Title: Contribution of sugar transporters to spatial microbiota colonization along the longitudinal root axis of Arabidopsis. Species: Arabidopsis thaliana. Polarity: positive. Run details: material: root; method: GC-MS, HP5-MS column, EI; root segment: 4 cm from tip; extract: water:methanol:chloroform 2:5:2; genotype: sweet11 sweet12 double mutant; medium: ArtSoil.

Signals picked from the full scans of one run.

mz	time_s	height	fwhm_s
505.2	654	9.2e3	2
382.9	654	5.2e3	2
385.0	654	4.2e3	2
401.0	654	4.1e3	2
248.9	654	2.7e3	2
208.0	654	2.3e3	5
285.0	654	2.2e3	2
267.0	654	2.2e3	2
205.0	654	2.1e3	2
271.0	654	6.4e3	1
155.1	654	3.5e3	3
113.1	655	5.6e3	2
200.0	655	2.3e3	2
85.1	655	1.7e4	2
99.1	655	6.9e3	2
70.1	655	5.0e3	2
98.0	655	4.2e3	2
84.1	655	3.4e3	2
83.1	655	2.2e3	3
112.1	655	2.1e3	2
169.1	655	2.3e3	2
111.1	655	2.1e3	2
149.0	655	9.4e3	4
72.1	655	3.7e3	3
141.1	655	1.9e3	4
74.0	655	6.1e3	4
101.0	655	4.8e3	2
245.0	656	1.5e4	2
189.1	656	1.2e4	2
133.0	656	1.1e4	2
190.1	656	1.0e4	2
191.1	656	8.4e3	2
117.0	656	5.0e3	3
265.0	656	4.9e3	3
171.0	656	4.1e3	2
263.1	656	3.4e3	2
163.0	656	2.8e3	2
306.1	656	2.4e3	2
175.0	656	7.8e3	2
335.1	656	6.2e3	2
307.1	656	5.1e3	2
217.0	656	5.0e3	2
143.0	656	2.6e3	2
319.0	656	2.0e3	2
129.0	658	1.8e3	5
243.1	658	3.2e3	2
97.0	660	4.3e3	3
123.0	660	2.4e3	2
99.1	660	4.3e3	3
67.0	660	2.0e3	4
109.0	660	1.9e3	2
85.0	660	3.7e3	2
71.1	661	4.2e3	2
174.1	661	1.1e4	2
175.0	661	2.8e3	2
86.0	661	2.2e3	2
146.0	661	3.2e3	2
128.0	662	4.3e3	2
88.0	662	3.7e3	1
145.0	662	2.6e3	2
87.0	662	1.7e3	2
161.1	662	9.7e3	2
243.1	662	8.2e3	2
103.1	662	7.9e3	2
115.1	662	7.3e3	1
101.0	662	6.8e3	1
100.0	662	5.8e3	2
244.0	662	2.7e3	1
83.0	662	2.0e3	4
111.0	662	5.1e3	2
141.1	662	3.5e3	2
172.0	662	2.6e3	2
129.0	662	2.6e3	2
275.0	662	2.4e3	2
143.0	662	2.0e3	2
159.0	662	1.8e3	2
227.1	663	1.9e3	3
341.0	664	4.2e3	2
517.1	664	2.1e3	2
221.1	664	9.0e3	1
355.0	664	2.5e3	1
281.0	664	2.3e3	3
100.9	666	2.2e3	2
96.1	667	7.9e3	2
70.1	667	5.1e3	2
126.0	667	3.6e3	3
115.0	667	3.1e3	2
82.0	667	2.7e3	2
93.0	667	2.4e3	2
67.0	667	2.2e3	2
127.1	667	1.5e4	2
129.0	667	1.4e4	2
109.1	667	1.1e4	2
113.1	667	8.0e3	2
201.1	667	7.1e3	2
132.0	667	7.1e3	2
72.1	667	7.0e3	2
173.1	667	6.4e3	2
214.1	667	6.0e3	2
95.1	667	5.9e3	2
121.1	667	5.5e3	2
116.0	667	4.2e3	2
87.0	667	4.1e3	2
185.1	667	3.5e3	2
137.1	667	3.4e3	2
81.0	667	2.9e3	2
172.1	667	2.8e3	2
110.0	667	2.8e3	2
61.0	667	2.8e3	2
171.0	667	2.5e3	2
227.0	667	1.9e3	2
228.1	667	1.8e3	2
229.1	667	1.2e4	2
71.0	667	4.6e3	2
89.0	667	2.0e3	2
191.0	668	6.8e3	2
142.1	669	3.0e3	1
174.1	669	5.9e3	1
267.0	669	6.0e3	2
268.0	670	2.2e3	2
369.1	670	2.8e3	2
349.1	670	2.6e3	2
355.1	670	3.1e3	2
205.0	670	1.7e3	2
221.1	671	9.7e3	2
341.0	671	4.4e3	2
517.2	671	2.3e3	2
342.0	671	1.7e3	2
114.0	672	2.6e3	2
306.1	672	2.2e3	2
176.1	674	1.6e4	1
128.1	674	5.6e3	2
217.0	674	8.4e3	2
293.1	674	2.2e3	2
116.0	674	1.8e3	4
115.0	675	2.7e3	4
190.1	675	2.6e3	2
160.0	675	2.0e3	2
202.0	675	1.7e4	2
188.1	675	1.7e4	1
117.0	675	1.0e4	2
133.0	675	8.8e3	3
216.0	675	6.0e3	2
189.1	675	4.2e3	2
334.1	675	3.8e3	2
142.0	675	3.3e3	2
163.0	675	3.1e3	2
172.0	675	2.8e3	2
132.0	675	2.5e3	3
244.0	675	2.3e3	2
143.0	675	2.2e3	3
349.1	675	2.1e3	2
306.1	675	7.0e3	2
292.1	675	3.9e3	2
70.0	675	3.4e3	3
245.0	675	2.6e3	2
221.0	675	2.1e3	2
85.0	675	3.5e3	4
141.0	676	1.9e3	3
66.9	676	1.7e3	3
214.0	676	2.0e3	2
86.0	676	1.7e3	3
121.5	676	4.1e3	2
72.0	676	3.9e3	3
140.0	676	3.4e3	2
146.1	676	2.7e3	2
129.0	676	2.2e3	6
154.0	676	2.3e3	2
113.0	677	2.3e3	3
283.1	677	1.9e3	2
96.1	677	4.3e3	2
171.1	677	3.5e3	2
61.0	677	3.4e3	2
237.0	677	2.4e3	2
83.0	677	1.9e3	4
82.0	677	1.8e3	2
254.0	677	1.7e3	2
84.0	677	9.7e3	2
186.0	677	2.6e3	1
276.0	677	1.7e3	1
297.1	677	2.3e3	2
219.0	679	1.9e3	2
217.0	679	1.7e3	2
172.0	680	3.6e3	2
86.0	680	6.0e3	2
246.1	680	4.8e3	2
216.0	680	4.5e3	2
100.0	680	4.4e3	2
143.0	680	3.8e3	2
142.0	680	3.8e3	2
221.0	680	2.4e3	2
173.0	680	1.9e3	2
144.1	680	1.7e3	2
71.1	681	9.6e3	2
85.1	681	8.6e3	2
70.0	681	2.0e3	5
169.1	681	1.7e3	2
299.0	682	2.4e3	2
144.0	683	5.1e3	2
110.0	683	2.3e3	2
